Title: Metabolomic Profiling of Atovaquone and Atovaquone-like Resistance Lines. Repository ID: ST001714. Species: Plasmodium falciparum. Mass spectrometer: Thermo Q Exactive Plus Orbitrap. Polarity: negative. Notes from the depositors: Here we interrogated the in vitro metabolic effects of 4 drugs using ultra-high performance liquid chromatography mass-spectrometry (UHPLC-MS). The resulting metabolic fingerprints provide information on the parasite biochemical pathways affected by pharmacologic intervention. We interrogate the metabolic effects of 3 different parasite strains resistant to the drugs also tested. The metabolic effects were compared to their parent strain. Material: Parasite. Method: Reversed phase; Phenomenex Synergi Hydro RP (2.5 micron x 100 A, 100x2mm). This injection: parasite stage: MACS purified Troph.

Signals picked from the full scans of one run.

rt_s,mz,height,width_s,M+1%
864,584.381,1.9e5,7,37
864,179.471,1.3e5,6,-
864,164.035,1.0e5,6,-
865,603.262,5.0e5,5,32
865,439.159,4.9e5,6,-
865,397.060,3.2e5,6,-
865,655.298,2.1e5,5,38
865,602.266,1.6e5,4,-
865,219.087,9.5e4,18,-
865,395.102,9.2e4,6,-
866,131.071,4.7e5,8,-
866,169.087,2.0e5,13,-
866,304.177,1.7e5,39,-
866,302.161,1.5e5,14,-
866,398.060,1.5e5,7,-
866,423.056,1.1e5,7,-
867,159.123,3.0e5,3,-
867,159.083,3.8e5,2,-
867,465.230,2.5e5,11,32
867,356.147,1.4e5,6,-
867,159.127,1.3e5,8,-
867,238.978,1.2e5,6,-
867,343.099,1.0e5,10,-
868,318.229,3.1e5,9,-
868,652.194,1.3e5,6,-
868,167.071,9.3e4,7,-
868,317.092,4.7e5,9,16
868,249.112,3.0e5,8,-
868,269.137,2.1e5,8,-
868,402.250,1.3e5,7,-
868,335.208,1.0e5,10,-
869,404.265,4.2e5,8,-
869,326.202,4.2e5,5,-
869,259.136,3.3e5,7,-
869,195.079,2.3e5,6,-
869,217.061,2.0e5,8,-
869,523.286,1.5e5,5,30
869,248.116,1.4e5,7,-
869,670.329,1.4e5,7,83
869,223.116,9.2e4,9,-
870,204.109,3.0e5,7,-
870,358.224,2.9e5,16,30
870,202.113,2.7e5,13,-
870,247.116,2.4e5,13,-
870,517.269,2.0e5,5,-
870,246.120,1.5e5,11,-
870,417.181,1.4e5,7,-
870,158.817,1.2e5,6,-
870,207.101,1.1e5,9,-
870,323.109,2.8e5,9,-
870,221.120,2.2e5,9,-
870,423.198,1.6e5,6,-
870,255.091,1.2e5,7,-
870,535.242,1.2e5,5,-
870,257.080,1.2e5,7,-
871,265.127,4.4e5,21,9
871,159.116,3.3e5,5,-
871,183.102,2.7e5,7,13
871,264.131,2.2e5,20,-
871,159.139,1.8e5,6,-
871,317.197,1.6e5,7,-
871,339.179,1.5e5,9,27
871,525.235,1.4e5,16,-
872,116.929,4.0e5,3,-
872,159.125,1.1e5,5,-
872,239.090,2.2e5,10,-
872,359.171,1.0e5,6,-
873,327.179,4.9e5,8,18
873,159.122,2.4e5,7,-
873,231.087,1.9e5,7,-
873,315.182,1.9e5,7,21
874,429.086,4.1e5,7,16
874,237.074,1.1e5,9,-
874,387.166,1.1e5,8,-
874,453.213,7.0e5,5,26
874,603.262,5.3e5,6,40
874,191.092,1.4e5,21,-
875,439.159,5.2e5,7,19
875,116.929,4.1e5,3,-
875,595.276,3.3e5,5,35
875,401.182,3.0e5,7,-
875,655.298,3.0e5,5,38
875,683.167,2.0e5,6,-
875,446.349,1.6e5,13,-
875,179.471,1.4e5,7,-
875,602.266,1.4e5,5,-
875,313.183,1.2e5,10,-
875,186.077,1.0e5,23,-
875,123.618,5.4e5,7,-
875,341.080,2.6e5,5,34
875,123.009,1.1e5,7,-
876,397.060,3.1e5,7,-
876,313.163,1.7e5,4,-
876,368.242,1.2e5,6,-
876,344.208,1.1e5,13,-
876,213.075,9.9e4,9,-
876,309.093,9.8e4,10,-
876,291.182,3.3e5,7,15
876,303.076,1.2e5,10,-
877,258.098,3.9e5,6,11
